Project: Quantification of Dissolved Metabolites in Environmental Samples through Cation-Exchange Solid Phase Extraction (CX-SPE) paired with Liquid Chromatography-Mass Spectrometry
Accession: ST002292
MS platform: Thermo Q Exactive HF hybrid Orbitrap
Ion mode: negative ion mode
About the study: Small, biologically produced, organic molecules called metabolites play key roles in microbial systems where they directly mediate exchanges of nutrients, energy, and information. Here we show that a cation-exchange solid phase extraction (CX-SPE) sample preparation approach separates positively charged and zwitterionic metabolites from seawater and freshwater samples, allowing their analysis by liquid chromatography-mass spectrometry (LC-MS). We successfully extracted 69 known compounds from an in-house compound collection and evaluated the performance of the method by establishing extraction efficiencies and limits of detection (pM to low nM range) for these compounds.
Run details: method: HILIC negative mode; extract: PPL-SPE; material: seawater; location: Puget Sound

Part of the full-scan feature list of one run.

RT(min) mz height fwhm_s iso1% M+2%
3.86 126.030 4.0e4 10 - -
3.87 61.017 3.4e5 12 - -
3.87 188.939 6.3e4 89 - -
3.87 212.235 5.8e4 13 - -
3.87 230.105 5.4e4 30 - -
3.87 152.034 5.3e4 44 - -
3.87 339.109 5.2e4 60 - -
3.87 95.060 4.9e4 55 - -
3.89 143.070 3.3e5 48 - -
3.89 196.064 9.1e4 42 - -
3.89 211.097 4.5e4 58 - -
3.91 122.035 2.8e5 28 - -
3.91 138.066 2.1e5 25 - -
3.91 67.029 1.5e5 13 - -
3.91 227.130 7.3e4 28 - -
3.91 84.027 7.2e4 23 - -
3.91 122.071 6.1e4 24 - -
3.91 179.057 5.6e4 48 - -
3.91 146.054 5.2e4 37 - -
3.91 198.954 4.6e4 47 - -
3.91 96.969 4.2e4 31 - -
3.92 69.008 1.4e5 8 - -
3.92 219.087 8.4e4 15 - -
3.92 212.132 6.8e4 26 - -
3.92 191.057 6.5e4 60 - -
3.92 61.036 5.9e4 24 - -
3.92 93.045 5.9e4 46 - -
3.92 147.030 5.2e4 16 - -
3.92 125.899 4.2e4 25 - -
3.94 94.996 4.6e4 24 - -
3.97 167.053 1.1e5 6 - -
3.97 176.057 7.0e4 39 - -
3.97 200.057 5.2e4 39 - -
3.98 153.030 4.9e4 23 - -
4.00 61.027 7.9e4 14 - -
4.00 251.105 5.8e4 52 - -
4.02 90.009 2.1e5 34 - -
4.03 149.046 1.9e5 38 - -
4.03 93.008 1.8e5 14 - -
4.03 135.067 1.7e5 28 - -
4.03 116.024 1.5e5 35 - -
4.03 110.071 7.9e4 8 - -
4.03 109.051 7.5e4 14 - -
4.03 94.040 7.4e4 14 - -
4.03 61.003 6.4e4 9 - -
4.03 201.089 5.1e4 60 - -
4.03 167.071 4.6e4 5 - -
4.03 157.011 4.4e4 11 - -
4.05 113.023 4.7e4 37 - -
4.05 197.068 4.1e4 19 - -
4.06 139.006 3.4e5 32 - -
4.09 167.053 1.0e5 21 - -
4.09 158.126 5.3e4 116 - -
4.09 205.073 4.7e4 21 - -
4.09 155.018 4.2e4 12 - -
4.11 229.063 6.4e4 71 - -
4.11 114.028 4.8e4 18 - -
4.12 170.101 4.5e4 42 - -
4.14 116.029 1.6e5 14 - -
4.14 339.109 4.2e4 12 - -
4.14 267.099 4.1e4 27 - -
4.16 122.035 2.8e5 6 - -
4.16 121.040 1.5e5 42 - -
4.16 248.080 4.4e4 33 - -
4.19 173.957 8.6e4 81 - -
4.22 129.018 4.5e4 56 - -
4.22 226.010 4.5e4 80 - -
4.22 283.083 4.0e4 11 - -
4.23 232.924 1.2e5 48 - -
4.23 286.912 1.1e5 46 - -
4.23 61.027 6.3e4 10 - -
4.23 212.016 6.3e4 34 - -
4.23 378.146 5.8e4 68 - -
4.23 124.039 4.6e4 48 - -
4.25 251.105 4.1e4 18 - -
4.27 170.996 3.2e5 136 - -
4.27 242.104 4.3e4 26 - -
4.27 231.088 4.0e4 31 - -
4.28 147.030 4.9e4 14 - -
4.28 185.154 4.3e4 27 - -
4.30 212.134 5.9e4 17 - -
4.30 175.025 5.8e4 23 - -
4.30 323.114 4.0e4 6 - -
4.31 471.943 6.1e4 10 - -
4.31 211.073 5.3e4 25 - -
4.33 122.035 2.6e5 7 - -
4.33 108.019 1.7e5 7 - -
4.33 94.029 9.7e4 15 - -
4.33 79.029 9.6e4 5 - -
4.33 76.987 9.0e4 7 - -
4.33 84.019 7.4e4 30 - -
4.33 117.019 7.3e4 13 - -
4.33 179.057 6.5e4 26 - -
4.33 174.954 6.2e4 85 - -
4.33 176.082 6.0e4 33 - -
4.33 193.072 4.7e4 27 - -
4.33 134.972 4.3e4 28 - -
4.33 327.109 4.3e4 8 - -
4.34 196.074 4.1e4 11 - -
4.34 122.024 4.0e4 40 - -
4.36 109.941 4.5e4 86 - -
4.36 157.011 4.2e4 12 - -
4.38 154.947 3.5e5 119 - -
4.38 208.934 2.3e5 96 - -
4.38 214.081 2.2e5 9 - -
4.38 212.131 6.7e4 15 - -
4.38 288.909 5.3e4 45 - -
4.38 312.172 4.9e4 81 - -
4.38 155.946 4.6e4 76 - -
4.38 165.019 4.4e4 29 - -
4.38 257.240 4.3e4 20 - -
4.39 102.055 1.2e5 17 - -
4.39 238.128 7.3e4 60 - -
4.39 194.939 6.0e4 34 - -
4.39 227.105 5.4e4 19 - -
4.39 326.188 5.2e4 25 - -
4.39 239.093 4.8e4 12 - -
4.39 117.055 4.5e4 56 - -
4.39 353.124 4.0e4 17 - -
4.41 88.003 4.3e4 27 - -
4.41 224.069 4.3e4 12 - -
4.42 158.046 9.8e4 30 - -
4.42 151.062 8.4e4 22 - -
4.42 146.054 6.4e4 13 - -
4.42 230.105 6.2e4 15 - -
4.42 146.046 6.0e4 22 - -
4.42 134.046 5.0e4 20 - -
4.45 149.082 5.0e4 16 - -
4.45 228.205 4.2e4 21 - -
4.47 92.032 6.4e4 15 - -
4.47 140.985 4.8e4 100 - -
4.50 269.249 4.2e4 27 - -
4.50 327.109 4.2e4 9 - -
4.53 124.051 2.1e5 5 - -
4.55 101.035 4.4e4 53 - -
4.56 313.931 1.7e5 12 - -
4.56 210.071 6.3e4 15 - -
4.56 88.039 4.1e4 27 - -
4.58 61.016 1.9e5 9 - -
4.58 61.004 5.1e4 14 - -
4.58 178.054 4.0e4 54 - -
4.60 61.036 5.8e4 42 - -
4.61 235.953 3.3e5 26 - -
4.61 148.062 7.4e4 15 - -
4.61 224.803 5.0e4 14 - -
4.61 176.057 4.6e4 12 - -
4.63 251.032 1.3e5 20 - -
4.63 288.058 7.7e4 12 - -
4.63 133.065 6.7e4 48 - -
4.63 108.995 4.4e4 39 - -
4.64 167.053 1.5e5 20 - -
4.64 297.153 8.2e4 23 - -
4.66 336.328 3.4e5 269 - -
4.66 212.017 8.1e4 51 - -
4.66 265.148 7.2e4 18 - -
4.66 316.739 6.0e4 9 - -
4.67 61.978 3.2e5 8 - -
4.67 142.040 6.9e4 21 - -
4.67 212.874 6.3e4 17 - -
4.67 174.048 4.7e4 11 - -
4.69 261.096 3.1e5 25 - -
4.69 381.204 1.2e5 154 - -
4.69 215.010 6.7e4 17 - -
4.69 195.067 5.5e4 5 - -
4.70 61.861 1.9e5 8 - -
4.70 61.115 1.9e5 9 - -
4.70 146.035 1.3e5 6 - -
4.70 210.078 1.3e5 9 - -
4.70 473.283 1.0e5 41 - -
4.70 199.073 9.6e4 7 - -
4.70 227.105 8.8e4 7 - -
4.70 188.057 8.5e4 13 - -
4.70 211.280 7.1e4 11 - -
4.70 129.055 6.9e4 9 - -
4.70 293.761 6.2e4 12 - -
4.70 236.953 5.3e4 7 - -
4.70 241.217 4.7e4 17 - -
4.70 61.006 4.4e4 11 - -
4.70 111.044 4.4e4 7 - -
4.72 90.009 3.4e5 7 - -
4.72 99.019 2.2e5 6 - -
4.72 108.019 2.1e5 15 - -
4.72 62.113 2.0e5 11 - -
4.72 76.987 2.0e5 4 - -
4.72 149.046 1.6e5 16 - -
4.72 74.024 1.2e5 15 - -
4.72 165.077 1.0e5 31 - -
4.72 206.163 9.8e4 126 - -
4.72 115.029 8.9e4 7 - -
4.72 103.039 6.2e4 18 - -
4.72 210.949 5.5e4 13 - -
4.72 100.003 4.8e4 90 - -
4.74 175.062 2.2e5 10 - -
4.74 198.078 1.7e5 21 - -
4.74 160.062 1.3e5 25 - -
4.74 161.046 1.2e5 25 - -
4.74 222.063 1.1e5 5 - -
4.74 133.040 1.0e5 10 - -
4.74 134.059 7.5e4 9 - -
4.74 95.060 7.4e4 9 - -
4.74 201.089 5.8e4 29 - -
4.75 515.174 1.5e5 8 - -
4.75 167.053 1.1e5 32 - -
4.75 129.091 9.3e4 144 - -
4.75 231.943 6.5e4 9 - -
4.75 293.753 6.3e4 12 - -
4.75 101.980 6.1e4 7 - -
4.75 62.000 5.0e4 7 - -
4.75 228.070 4.3e4 13 - -
4.77 183.037 1.2e5 13 - -
4.77 120.019 1.1e5 21 - -
4.77 211.946 1.0e5 10 - -
4.77 101.023 7.9e4 23 - -
4.77 122.071 6.5e4 22 - -
4.78 250.892 1.9e5 7 - -
4.78 304.086 1.1e5 10 - -
4.78 112.985 1.1e5 11 - -
4.78 221.875 8.3e4 12 - -
4.80 111.019 1.2e5 55 - -
4.80 112.998 1.2e5 22 - -
4.80 358.054 7.7e4 8 - -
4.80 186.905 6.0e4 12 - -
4.80 134.894 5.1e4 7 - -
4.81 325.185 2.3e5 258 24 -
4.81 227.122 1.2e5 19 - -
4.81 196.025 8.0e4 44 - -
4.81 379.139 4.9e4 30 - -
4.81 164.057 4.1e4 10 - -
4.83 211.280 6.9e4 117 - -
4.83 143.070 5.6e4 19 - -
4.84 76.003 6.5e4 13 - -
4.84 168.030 6.4e4 9 - -
4.86 178.081 2.9e5 18 - -
4.86 144.056 2.2e5 11 - -
4.86 116.024 2.0e5 11 - -
4.86 119.024 1.0e5 35 - -
4.86 158.046 1.0e5 9 - -
4.86 148.062 1.0e5 5 - -
4.86 115.029 9.1e4 6 - -
4.86 169.052 9.0e4 4 - -
4.86 174.067 8.8e4 7 - -
4.86 227.105 7.5e4 8 - -
4.86 117.020 6.3e4 7 - -
4.86 138.030 6.3e4 37 - -
4.86 147.030 6.3e4 5 - -
4.86 420.171 5.3e4 7 - -
4.86 229.084 4.7e4 22 - -
4.86 126.030 4.5e4 8 - -
4.86 205.072 4.5e4 19 - -
4.87 135.097 3.0e5 14 16 -
4.87 164.071 2.4e5 12 - -
4.87 89.013 1.5e5 29 - -
4.87 202.073 1.5e5 11 - -
4.87 313.931 1.3e5 8 - -
4.87 390.176 1.3e5 19 - -
4.87 135.055 9.8e4 11 - -
4.87 88.003 4.7e4 17 - -
4.87 91.039 4.2e4 44 - -
4.89 61.027 8.1e4 25 - -
4.89 199.073 7.3e4 11 - -
4.89 187.073 6.6e4 8 - -
4.89 243.100 5.9e4 20 - -
4.89 146.046 5.9e4 8 - -
4.89 151.051 5.6e4 9 - -
4.89 182.046 5.6e4 7 - -
4.89 147.056 5.1e4 7 - -
4.89 148.070 5.1e4 36 - -
4.89 178.073 5.0e4 23 - -
4.89 158.035 4.9e4 8 - -
4.89 113.023 4.6e4 8 - -
4.91 206.163 9.0e4 44 - -
4.95 115.026 4.3e4 24 - -
4.98 121.059 5.0e4 17 - -
4.98 215.128 4.6e4 30 - -
4.98 240.088 4.6e4 11 - -
5.00 172.121 1.1e5 17 - -
5.00 174.048 8.6e4 20 - -
5.00 139.937 4.2e4 16 - -
5.02 300.980 4.9e4 38 - -
5.02 164.035 4.9e4 25 - -
5.02 386.182 4.4e4 7 - -
5.03 311.114 4.9e4 29 - -
5.03 198.954 4.3e4 8 - -
5.05 134.046 7.5e4 26 - -
5.06 61.017 3.0e5 6 - -
5.06 211.912 6.0e4 29 - -
5.06 230.104 5.0e4 13 - -
5.06 94.931 4.5e4 40 - -
5.06 241.084 4.5e4 17 - -
5.08 471.943 5.4e4 21 - -
5.08 111.044 4.4e4 20 - -
5.08 207.050 4.4e4 6 - -
5.09 94.029 1.2e5 27 - -
5.09 129.055 1.0e5 49 - -
5.09 204.071 5.3e4 13 - -
5.09 285.271 4.4e4 41 - -
5.09 241.072 4.1e4 13 - -
5.11 113.035 9.0e4 35 - -
5.12 161.046 1.1e5 7 - -
5.12 154.025 7.5e4 26 - -
5.12 152.071 5.7e4 102 - -
5.12 218.068 4.4e4 25 - -
5.14 156.066 8.4e4 40 - -
5.16 61.036 6.0e4 36 - -
5.16 170.046 5.2e4 28 - -
5.16 152.034 4.4e4 18 - -
5.17 103.039 5.3e4 26 - -
5.20 80.916 5.0e4 50 - -
5.23 94.963 4.4e4 7 - -
5.25 209.082 4.1e4 8 - -
5.25 421.170 4.1e4 45 - -
5.27 167.053 1.2e5 39 - -
5.27 134.864 6.4e4 26 - -
5.27 212.134 5.0e4 6 - -
5.28 61.027 8.5e4 24 - -
5.30 167.034 9.0e4 15 - -
5.30 258.921 7.5e4 63 - -
5.30 61.998 7.3e4 24 - -
5.30 227.112 6.4e4 34 - -
5.30 239.093 4.2e4 38 - -
5.30 197.045 4.1e4 20 - -
5.31 147.019 4.2e4 36 - -
5.33 76.987 9.4e4 5 - -
5.33 76.003 6.2e4 7 - -
5.33 61.003 6.1e4 13 - -
5.33 151.039 4.0e4 5 - -
5.34 69.008 1.4e5 8 - -
5.34 189.066 4.5e4 10 - -
5.36 196.064 1.0e5 45 - -
5.36 178.054 5.7e4 26 - -
5.36 226.010 4.5e4 40 - -
5.39 159.067 3.4e5 14 - -
5.39 186.078 2.8e5 10 10 -
5.39 93.008 2.6e5 9 - -
5.39 108.056 2.4e5 12 - -
5.39 162.067 2.2e5 10 - -
5.39 172.062 2.2e5 13 - -
5.39 89.013 2.1e5 10 - -
5.39 108.019 2.0e5 8 - -
5.39 135.067 2.0e5 14 - -
5.39 189.078 1.8e5 14 - -
5.39 162.078 1.7e5 6 - -
5.39 174.078 1.4e5 13 - -
5.39 225.089 1.2e5 7 - -
5.39 160.062 1.2e5 7 - -
5.39 135.055 1.2e5 10 - -
5.39 160.051 1.1e5 14 - -
5.39 119.060 1.1e5 14 - -
5.39 165.077 1.0e5 6 - -
5.39 142.040 9.2e4 6 - -
5.39 188.057 7.8e4 10 - -
5.39 237.089 6.6e4 25 - -
5.39 117.019 6.2e4 8 - -
5.39 255.100 5.7e4 14 - -
5.39 251.105 5.3e4 34 - -
5.39 100.960 5.2e4 11 - -
5.39 252.100 5.2e4 6 - -
5.39 241.084 4.5e4 13 - -
5.41 122.035 3.4e5 14 - -
5.41 175.062 2.6e5 13 - -
5.41 149.046 2.6e5 5 - -
5.41 123.067 2.5e5 7 - -
5.41 177.077 2.5e5 9 - -
5.41 134.071 2.2e5 13 - -
5.41 173.083 2.1e5 14 - -
5.41 144.056 2.1e5 14 - -
5.41 198.078 2.0e5 13 - -
5.41 161.046 1.7e5 12 - -
5.41 61.115 1.6e5 28 - -
5.41 121.040 1.6e5 10 - -
5.41 185.082 1.5e5 5 - -
5.41 161.083 1.5e5 15 - -
5.41 104.024 1.5e5 7 - -
5.41 79.029 1.2e5 9 - -
5.41 94.040 1.0e5 7 - -
5.41 107.037 9.8e4 10 - -
5.41 84.019 8.6e4 6 - -
5.41 135.030 8.4e4 6 - -
5.41 109.051 8.2e4 7 - -
5.41 146.046 7.7e4 8 - -
5.41 151.062 7.3e4 22 - -
5.41 201.089 7.0e4 11 - -
5.41 212.133 6.5e4 8 - -
5.41 178.062 6.1e4 5 - -
5.41 242.104 5.7e4 9 - -
5.41 223.073 5.3e4 7 - -
5.41 215.105 4.8e4 11 - -
5.41 125.071 4.7e4 7 - -
5.41 218.068 4.1e4 6 - -
5.41 248.080 4.0e4 27 - -
5.42 61.017 2.4e5 18 - -
5.42 269.103 7.7e4 25 - -
5.42 227.115 5.0e4 10 - -
5.42 241.072 4.7e4 10 - -
5.42 212.236 4.0e4 17 - -
5.44 265.148 6.6e4 95 - -
5.44 169.833 6.6e4 29 - -
5.46 95.984 4.1e4 8 - -
5.47 167.836 6.5e4 27 - -
5.49 115.003 4.4e4 43 - -
